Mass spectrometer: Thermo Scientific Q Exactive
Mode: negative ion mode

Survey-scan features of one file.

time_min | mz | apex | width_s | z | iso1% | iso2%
2.35 | 350.175 | 2.1e5 | 3 | 2 | 59 | -
2.35 | 342.246 | 2.0e5 | 4 | - | - | -
2.35 | 250.027 | 1.4e5 | 4 | - | - | -
2.35 | 167.071 | 1.2e5 | 3 | - | - | -
2.35 | 269.139 | 8.9e5 | 6 | 1 | 14 | 19
2.35 | 367.348 | 2.0e5 | 4 | - | - | -
2.35 | 361.311 | 1.4e5 | 4 | - | - | -
2.35 | 285.186 | 1.4e5 | 3 | - | - | -
2.36 | 357.279 | 6.8e5 | 5 | 1 | 27 | -
2.36 | 296.613 | 4.8e5 | 8 | - | - | -
2.36 | 323.295 | 2.5e5 | 7 | - | - | -
2.36 | 225.113 | 2.3e5 | 6 | - | - | -
2.36 | 273.185 | 2.2e5 | 6 | - | - | -
2.36 | 303.607 | 2.0e5 | 3 | - | - | -
2.36 | 316.632 | 2.0e5 | 4 | - | - | -
2.36 | 315.978 | 1.8e5 | 18 | - | - | -
2.36 | 352.330 | 1.4e5 | 3 | - | - | -
2.36 | 635.502 | 1.3e5 | 3 | - | - | -
2.36 | 348.642 | 1.3e5 | 4 | - | - | -
2.36 | 249.027 | 9.9e5 | 8 | - | - | -
2.36 | 631.472 | 8.6e5 | 3 | 1 | 60 | -
2.36 | 287.105 | 8.1e5 | 7 | - | - | -
2.36 | 333.279 | 6.1e5 | 4 | 1 | 26 | -
2.36 | 305.124 | 5.0e5 | 8 | - | - | -
2.36 | 399.220 | 2.7e5 | 3 | - | - | -
2.36 | 657.487 | 2.6e5 | 3 | 1 | 54 | -
2.36 | 276.138 | 2.1e5 | 6 | - | - | -
2.36 | 359.295 | 2.0e5 | 3 | - | - | -
2.36 | 509.257 | 1.9e5 | 3 | - | - | -
2.36 | 304.068 | 1.8e5 | 2 | - | - | -
2.36 | 691.330 | 1.4e5 | 3 | - | - | -
2.36 | 659.503 | 1.4e5 | 2 | - | - | -
2.36 | 168.066 | 1.2e5 | 4 | - | - | -
2.36 | 357.185 | 1.2e5 | 2 | - | - | -
2.36 | 257.228 | 1.2e5 | 6 | - | - | -
2.37 | 468.120 | 4.3e5 | 4 | 2 | 61 | -
2.37 | 134.894 | 1.6e5 | 7 | - | - | -
2.37 | 230.996 | 1.6e5 | 3 | - | - | -
2.37 | 592.538 | 1.4e5 | 3 | - | - | -
2.37 | 323.152 | 1.4e5 | 2 | - | - | -
